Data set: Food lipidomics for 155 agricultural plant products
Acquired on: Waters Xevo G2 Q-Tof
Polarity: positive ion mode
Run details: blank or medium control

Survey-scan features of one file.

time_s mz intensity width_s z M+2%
350 695.469 1.7e2 2 - -
351 688.494 2.1e2 3 - -
351 887.561 2.0e2 1 - -
351 338.343 3.8e2 2 - -
351 131.106 2.3e2 1 - -
351 111.092 1.6e2 2 - -
352 413.267 3.3e2 3 - -
352 251.126 2.4e2 4 - -
352 171.106 1.5e2 3 - -
352 171.152 3.7e2 4 - -
352 714.520 1.7e2 2 - -
352 521.281 1.6e2 3 - -
352 171.130 1.5e2 2 - -
352 199.172 2.3e2 2 - -
352 169.131 2.1e2 2 - -
353 118.088 1.6e2 3 - -
353 183.155 1.2e2 2 - -
353 759.214 5.5e2 3 - -
353 690.513 2.5e2 2 - -
353 761.223 2.2e2 3 - -
354 207.163 3.2e2 1 - -
354 130.052 2.2e2 2 - -
354 712.483 1.7e2 2 - -
354 191.071 1.2e2 3 - -
355 758.234 4.8e2 2 - -
355 338.342 4.7e2 3 - -
355 139.048 2.8e2 2 - -
355 129.105 2.4e2 5 - -
355 169.135 2.4e2 1 - -
355 149.031 2.2e2 4 - -
355 156.115 2.1e2 1 - -
355 265.149 2.0e2 1 - -
355 197.040 1.9e2 2 - -
355 169.084 1.8e2 4 - -
355 158.155 1.7e2 3 - -
355 688.506 1.3e2 4 - -
355 196.998 3.8e2 2 - -
355 167.035 3.5e2 4 - -
355 594.579 2.1e2 2 - -
356 520.288 4.4e2 1 - -
356 209.080 2.8e2 2 - -
356 199.168 1.9e2 3 - -
356 228.200 1.9e2 2 - -
356 139.119 1.7e2 2 - -
356 714.504 2.5e2 3 - -
356 129.099 2.2e2 2 - -
356 199.179 2.0e2 2 - -
356 171.148 4.5e2 3 - -
356 226.184 1.4e2 2 - -
357 167.031 3.8e2 2 - -
357 413.274 2.4e2 1 - -
357 186.044 2.2e2 3 - -
357 301.206 1.7e2 3 - -
357 190.965 3.9e2 2 - -
357 151.116 3.7e2 2 - -
357 183.101 2.3e2 3 - -
357 188.204 1.8e2 2 - -
357 227.130 1.4e2 2 - -
358 338.334 3.1e2 2 - -
358 181.063 1.5e2 1 - -
358 118.082 5.0e2 2 - -
358 427.367 3.1e2 1 - -
358 267.165 1.5e2 3 - -
358 714.511 3.8e2 2 - -
359 198.156 1.8e2 2 - -
359 234.055 1.3e2 4 - -
360 199.174 2.8e2 2 - -
360 279.159 4.7e2 8 - -
360 338.346 3.0e2 1 - -
360 156.118 1.3e2 3 - -
360 700.257 4.7e2 2 - -
360 197.120 1.3e2 3 - -
361 199.168 1.8e2 5 - -
361 153.131 1.2e2 4 - -
361 413.260 4.1e2 2 - -
361 427.382 3.8e2 2 - -
361 207.156 2.8e2 4 - -
361 169.134 2.7e2 3 - -
361 714.500 2.1e2 5 - -
362 699.253 3.2e2 3 - -
362 241.209 2.2e2 4 - -
362 327.082 1.5e2 3 - -
362 130.054 1.2e2 3 - -
362 712.499 1.2e2 2 - -
362 688.485 2.6e2 1 - -
362 129.103 2.5e2 5 - -
362 171.136 1.6e2 3 - -
363 419.310 1.7e2 3 - -
363 169.125 2.5e2 3 - -
363 691.534 2.0e2 3 - -
363 198.164 1.2e2 3 - -
363 695.457 1.2e2 3 - -
364 241.200 3.1e2 1 - -
364 690.499 2.7e2 3 - -
364 156.109 1.7e2 3 - -
364 139.049 1.4e2 2 - -
364 158.154 2.8e2 2 - -
364 392.292 5.2e2 3 - -
364 131.106 3.8e2 3 - -
365 129.101 5.3e2 2 - -
365 338.349 2.8e2 2 - -
365 169.135 2.2e2 3 - -
365 712.489 1.4e2 5 - -
365 413.256 2.8e2 3 - -
365 279.162 3.4e2 2 - -
365 688.485 1.5e2 2 - -
366 209.083 2.3e2 5 - -
366 342.265 1.8e2 3 - -
366 392.281 4.8e2 2 - -
366 219.173 2.6e2 4 - -
366 227.135 1.2e2 2 - -
366 171.150 4.3e2 2 - -
366 199.166 3.0e2 3 - -
366 714.481 1.9e2 2 - -
366 195.119 1.5e2 6 - -
366 712.503 1.4e2 3 - -
367 870.559 4.1e2 2 - -
367 689.482 2.5e2 2 - -
367 130.050 2.3e2 3 - -
367 427.396 1.9e2 2 - -
367 169.130 3.1e2 2 - -
368 392.288 4.6e2 5 - -
368 152.069 1.4e2 3 - -
368 450.341 1.2e2 2 - -
368 690.512 3.2e2 4 1 -
368 209.084 2.8e2 2 - -
368 714.523 2.5e2 1 - -
368 449.340 1.5e2 2 - -
369 191.068 2.0e2 2 - -
369 262.055 1.3e2 2 - -
369 130.047 1.4e2 2 - -
369 158.155 1.6e2 5 - -
369 142.124 1.3e2 2 - -
370 149.924 5.4e2 2 - -
370 712.475 3.2e2 2 - -
370 776.140 1.7e2 2 - -
370 872.593 3.8e2 1 - -
371 279.158 5.4e2 4 - -
371 338.342 3.9e2 2 - -
371 327.078 1.6e2 5 - -
371 873.572 1.9e2 2 - -
371 691.509 1.9e2 2 - -
371 219.173 1.8e2 2 - -
371 714.498 1.9e2 2 - -
372 413.270 3.7e2 6 - -
372 873.587 1.9e2 2 - -
372 167.032 4.0e2 2 - -
372 141.092 2.4e2 2 - -
372 207.149 2.7e2 1 - -
372 207.175 1.3e2 3 - -
373 251.125 2.9e2 1 - -
373 155.122 1.4e2 2 - -
373 450.351 1.2e2 3 - -
373 714.507 2.8e2 3 - -
373 197.002 4.8e2 2 - -
373 339.339 1.4e2 4 - -
373 171.128 1.3e2 2 - -
374 279.163 3.5e2 3 - -
374 198.157 3.0e2 3 - -
374 155.109 1.3e2 2 - -
374 171.149 4.9e2 4 - -
374 207.159 2.4e2 3 - -
374 171.103 1.5e2 2 - -
375 690.519 2.4e2 2 - -
375 129.101 2.3e2 5 - -
375 195.122 1.8e2 4 - -
375 139.111 1.3e2 4 - -
375 199.171 2.4e2 3 - -
375 301.220 1.5e2 3 - -
375 427.377 1.3e2 1 - -
375 142.939 1.3e2 2 - -
375 872.562 2.3e2 2 - -
375 251.167 1.8e2 2 - -
375 157.131 1.5e2 1 - -
375 191.075 1.5e2 2 - -
375 169.091 1.4e2 2 - -
376 167.036 3.4e2 2 - -
376 199.167 4.9e2 2 - -
376 419.326 1.5e2 2 - -
377 691.512 2.1e2 3 - -
377 187.128 1.5e2 3 - -
377 712.482 1.7e2 3 - -
377 171.132 1.5e2 4 - -
377 207.167 2.6e2 2 - -
377 155.973 1.6e2 3 - -
377 279.157 3.6e2 6 - -
377 871.591 3.6e2 3 - -
377 427.385 1.6e2 3 - -
378 872.575 3.9e2 3 - -
378 130.049 2.1e2 2 - -
378 199.002 1.7e2 2 - -
379 714.492 2.3e2 4 - -
379 199.176 2.3e2 1 - -
379 279.092 2.5e2 2 - -
379 371.312 2.8e2 3 - -
379 251.130 2.2e2 2 - -
380 171.150 3.7e2 3 - -
380 871.579 3.0e2 2 - -
380 169.085 1.9e2 2 - -
380 688.479 1.3e2 2 - -
